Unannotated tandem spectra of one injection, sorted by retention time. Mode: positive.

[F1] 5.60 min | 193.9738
135.044:999
107.049:184
58.066:247

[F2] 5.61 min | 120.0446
120.045:130
102.092:999
74.061:100
58.066:65
55.933:56

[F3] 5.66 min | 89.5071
72.081:999
72.045:75
61.029:216

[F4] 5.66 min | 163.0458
163.046:614
140.030:999
139.982:214
138.034:83
122.019:83
116.966:111
105.034:112
84.960:60
80.946:72

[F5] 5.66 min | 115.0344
97.084:212
82.980:104
70.066:720
69.071:999

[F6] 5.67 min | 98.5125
56.965:999

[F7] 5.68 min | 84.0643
70.995:144
56.050:999
55.055:42

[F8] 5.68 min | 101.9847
88.024:235
79.018:520
70.013:145
56.966:999

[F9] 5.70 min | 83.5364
66.074:223
56.050:999
55.055:286

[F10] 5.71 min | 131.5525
122.019:999
104.009:46
99.004:510
97.008:106
86.097:526
78.998:56

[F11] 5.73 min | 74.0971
74.097:999
57.071:13
57.034:70
56.050:198

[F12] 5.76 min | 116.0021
88.076:44
70.066:999
60.045:46
56.965:205

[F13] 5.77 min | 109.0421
98.014:78
95.031:73
86.007:999
77.002:69
67.055:257
56.965:203

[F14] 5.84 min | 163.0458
163.046:655
140.030:999
139.982:180
138.034:65
122.019:51
116.967:80
105.034:97
84.960:54
80.945:49

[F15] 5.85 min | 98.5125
56.965:999

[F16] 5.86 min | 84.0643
71.081:81
56.050:999

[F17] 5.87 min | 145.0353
145.035:210
122.019:999
121.966:97
104.009:41
97.008:127
78.998:62
62.930:48
60.987:45

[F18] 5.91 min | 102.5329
88.024:178
79.018:424
70.013:87
56.965:999

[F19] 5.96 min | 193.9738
135.044:999
107.049:173
58.066:277

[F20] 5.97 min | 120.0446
120.045:85
102.092:999

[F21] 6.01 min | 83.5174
71.807:958
62.312:446
56.050:999

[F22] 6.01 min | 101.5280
88.023:172
79.018:483
70.013:147
59.061:41
56.965:999

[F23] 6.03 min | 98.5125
56.965:999

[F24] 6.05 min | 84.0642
73.925:46
59.953:40
56.050:999

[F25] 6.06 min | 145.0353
145.035:208
122.019:999
121.966:146
97.008:113
78.998:63
62.930:56

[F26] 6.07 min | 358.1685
358.168:256
353.163:209
346.661:65
337.654:122
335.152:999
326.147:236
317.141:289
281.142:52
263.132:56
56.965:82

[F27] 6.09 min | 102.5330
88.023:188
79.018:424
70.013:129
56.965:999

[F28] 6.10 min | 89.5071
72.081:999
72.045:67
70.065:56
61.029:189

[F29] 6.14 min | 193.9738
135.044:999
107.049:175
58.066:259

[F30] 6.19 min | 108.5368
86.007:999
81.071:120
80.050:78
67.055:399

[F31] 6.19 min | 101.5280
88.024:168
79.018:481
70.013:148
59.061:43
56.965:999

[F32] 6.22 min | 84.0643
56.050:999

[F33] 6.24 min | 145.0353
145.035:246
122.019:999
121.966:178
104.009:46
97.008:134
78.998:64
62.930:77
60.987:46

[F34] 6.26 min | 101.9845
88.023:200
79.018:440
70.013:110
56.965:999

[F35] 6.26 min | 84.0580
84.056:999
56.050:773

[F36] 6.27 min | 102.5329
88.024:171
79.018:440
70.013:133
56.965:999

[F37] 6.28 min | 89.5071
72.081:999
72.045:258
61.029:367

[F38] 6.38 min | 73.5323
71.631:262
60.266:130
58.524:133
57.034:219
56.050:999

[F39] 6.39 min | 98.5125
57.045:42
56.965:999

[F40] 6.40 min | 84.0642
81.082:55
56.050:999
53.033:44

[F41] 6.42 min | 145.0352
145.035:232
122.019:999
121.966:231
97.008:116
78.997:69
62.930:102
60.987:40

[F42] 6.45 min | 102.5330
88.024:169
79.018:294
70.013:85
56.965:999

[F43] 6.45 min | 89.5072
72.081:999
72.045:69
70.066:77
61.029:267

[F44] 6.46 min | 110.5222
97.010:107
96.010:90
90.948:60
88.023:137
88.005:192
87.004:999
77.999:116
72.938:62
60.045:68
56.965:112

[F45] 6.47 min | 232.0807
220.028:90
215.022:108
209.064:45
197.012:412
179.002:85
105.034:999
95.049:86
84.960:140
56.965:141

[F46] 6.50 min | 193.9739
135.044:999
107.049:183
58.066:266

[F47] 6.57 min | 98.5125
56.965:999

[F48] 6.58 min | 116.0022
88.076:44
74.024:49
70.066:999
60.045:44
56.965:87

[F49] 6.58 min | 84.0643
56.050:999

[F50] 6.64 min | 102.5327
88.024:206
79.018:309
70.013:91
56.965:999

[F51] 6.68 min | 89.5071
82.280:47
72.081:999
72.045:88
70.572:280
61.029:273

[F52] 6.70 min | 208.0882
167.013:93
143.997:239
125.986:171
102.970:147
84.960:999

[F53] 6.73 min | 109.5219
96.010:112
87.004:999
86.007:41
77.999:135
72.938:49

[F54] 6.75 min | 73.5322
68.947:149
57.034:373
56.050:999

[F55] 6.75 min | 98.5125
70.066:65
56.965:999

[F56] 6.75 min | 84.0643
56.050:999

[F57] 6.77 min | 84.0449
84.045:999
56.050:231

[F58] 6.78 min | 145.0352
145.035:230
122.019:999
121.966:445
104.009:46
103.956:56
97.008:141
78.998:49
62.930:199
60.987:46

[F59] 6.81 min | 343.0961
320.079:223
302.070:314
297.064:999
279.053:605
271.085:318
253.074:917
197.012:281
149.048:367
105.034:284
56.965:577

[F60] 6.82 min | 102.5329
88.024:196
79.018:404
70.013:104
56.965:999

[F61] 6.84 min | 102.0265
88.023:190
79.018:456
70.013:124
56.965:999

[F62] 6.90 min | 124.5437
107.060:293
84.056:227
84.045:116
83.061:999

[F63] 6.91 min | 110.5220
99.014:69
97.010:135
96.010:135
88.023:102
88.005:209
87.004:999
77.999:140
72.938:61
69.045:55
56.965:75

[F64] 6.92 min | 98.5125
56.965:999

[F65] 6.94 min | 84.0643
56.050:999

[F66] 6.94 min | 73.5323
69.718:999
66.142:97
57.034:401
56.058:164
56.050:490
55.921:95
53.626:95
53.133:98

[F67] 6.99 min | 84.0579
84.056:999
68.050:38
64.076:31
56.050:736

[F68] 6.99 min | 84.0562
84.056:999
56.050:585
53.057:30

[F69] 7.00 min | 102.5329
88.024:194
79.018:392
70.013:64
56.965:999

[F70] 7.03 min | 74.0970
74.097:999
57.034:59
56.050:125

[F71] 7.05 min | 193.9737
135.044:999
107.049:190
58.066:229

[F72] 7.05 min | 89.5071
82.381:53
77.572:62
72.081:999
69.813:340
69.809:109
68.875:61
66.594:51
63.240:52
61.029:294

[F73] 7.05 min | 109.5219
96.010:128
87.004:999
86.007:44
77.999:128
72.938:45

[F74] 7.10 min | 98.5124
57.045:80
56.965:999

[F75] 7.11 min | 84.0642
57.071:46
56.050:999

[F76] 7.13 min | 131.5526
122.019:361
99.004:177
86.097:999
70.026:93

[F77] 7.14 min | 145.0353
145.035:280
122.019:999
121.966:985
103.956:91
97.008:133
78.998:75
62.930:481

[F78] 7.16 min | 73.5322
67.504:138
57.034:244
56.058:159
56.050:999

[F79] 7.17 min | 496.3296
496.329:999
213.038:23
62.008:21

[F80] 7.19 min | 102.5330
88.023:159
79.018:369
70.013:121
56.965:999

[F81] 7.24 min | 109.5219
96.010:142
87.004:999
77.999:146
72.938:47
69.045:52

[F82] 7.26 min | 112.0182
112.018:191
98.008:487
89.002:999
86.019:63
84.081:53
77.013:456
61.040:47
56.965:95

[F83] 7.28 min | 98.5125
70.066:40
57.045:58
56.965:999

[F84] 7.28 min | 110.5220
99.014:83
97.010:145
96.010:103
88.023:63
88.005:270
87.004:999
77.999:126
72.938:59
69.045:63
56.965:86

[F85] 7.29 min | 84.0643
56.050:999

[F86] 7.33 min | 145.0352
145.035:164
122.019:594
121.966:999
103.956:93
97.008:72
84.960:59
62.930:394

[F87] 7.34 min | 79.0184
79.022:999
71.084:121
67.399:51
63.998:395
61.011:262
51.359:58

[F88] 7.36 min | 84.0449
84.045:999
56.050:204

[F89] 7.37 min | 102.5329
88.024:272
79.018:327
70.013:102
56.965:999

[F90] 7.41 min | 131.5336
122.019:231
99.004:122
86.097:999

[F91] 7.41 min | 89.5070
72.081:999
72.045:102
71.069:67
61.029:108

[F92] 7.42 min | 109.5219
96.010:97
87.004:999
86.007:42
77.999:141
72.938:60

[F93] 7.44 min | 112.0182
112.018:164
100.011:55
98.007:377
89.002:999
88.005:115
84.081:49
77.013:61
70.066:42
56.965:143

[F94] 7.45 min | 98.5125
71.050:41
57.045:193
56.965:999

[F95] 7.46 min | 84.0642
56.050:999

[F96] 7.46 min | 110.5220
99.013:64
97.010:168
96.010:134
88.023:74
88.005:263
87.004:999
77.999:137
72.938:70
69.045:72
56.965:50

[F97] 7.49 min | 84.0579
84.056:999
67.062:30
61.093:31
56.050:664

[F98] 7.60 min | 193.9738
135.044:999
107.049:194
58.066:229

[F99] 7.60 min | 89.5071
72.081:999
72.045:69
61.029:129

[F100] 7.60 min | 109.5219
98.014:42
96.010:126
87.004:999
86.007:41
77.999:154
69.045:49

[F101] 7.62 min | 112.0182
112.018:252
98.007:495
89.002:999
77.013:108
68.008:40
56.965:141

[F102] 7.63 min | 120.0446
104.129:61
103.054:65
102.091:999
74.061:76

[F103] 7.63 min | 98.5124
70.066:87
57.045:191
56.965:999

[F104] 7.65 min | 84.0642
56.050:999

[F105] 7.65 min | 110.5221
99.014:66
97.010:206
96.010:117
90.948:45
88.023:44
88.005:332
87.004:999
77.999:98
72.938:71
69.045:50

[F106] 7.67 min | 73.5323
71.072:153
71.069:238
60.176:114
57.416:100
57.034:213
56.050:999
55.055:125

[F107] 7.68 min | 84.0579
84.056:999
66.067:36
65.035:35
56.050:544

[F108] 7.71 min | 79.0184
79.022:999
73.687:65
71.723:82
63.998:457
61.011:118
55.671:57

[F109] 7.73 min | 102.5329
88.024:135
79.018:306
70.013:117
56.965:999

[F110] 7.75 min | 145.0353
145.035:55
122.019:163
121.966:999
103.956:109
62.930:447

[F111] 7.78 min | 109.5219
98.014:61
96.010:133
87.004:999
86.007:43
77.999:120
72.938:46
69.045:43

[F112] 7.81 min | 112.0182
112.018:253
98.008:563
89.002:999
88.004:51
77.013:112
56.966:46

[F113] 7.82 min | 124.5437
107.061:255
84.056:245
84.045:115
83.061:999

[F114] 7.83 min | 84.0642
58.061:53
56.050:999
53.903:50

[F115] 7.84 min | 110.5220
99.014:62
97.010:266
96.010:94
90.948:40
88.005:517
87.004:999
77.999:163
72.938:67
69.045:61

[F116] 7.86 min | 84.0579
84.056:999
73.043:33
70.884:34
56.050:546

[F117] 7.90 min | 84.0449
84.045:999
56.050:213

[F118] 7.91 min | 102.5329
88.024:158
79.018:387
70.013:97
56.965:999

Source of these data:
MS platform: Q Exactive Plus
Study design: Backyard soils from citizen scientists across the USA were profiled by untargeted LC-MS/MS to see how city, state and climate region shape soil metabolite composition. The design is observational, with samples grouped by collection location.
Sample: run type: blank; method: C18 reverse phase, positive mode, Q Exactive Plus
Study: Universtiy of Oklahoma USA soils 2019
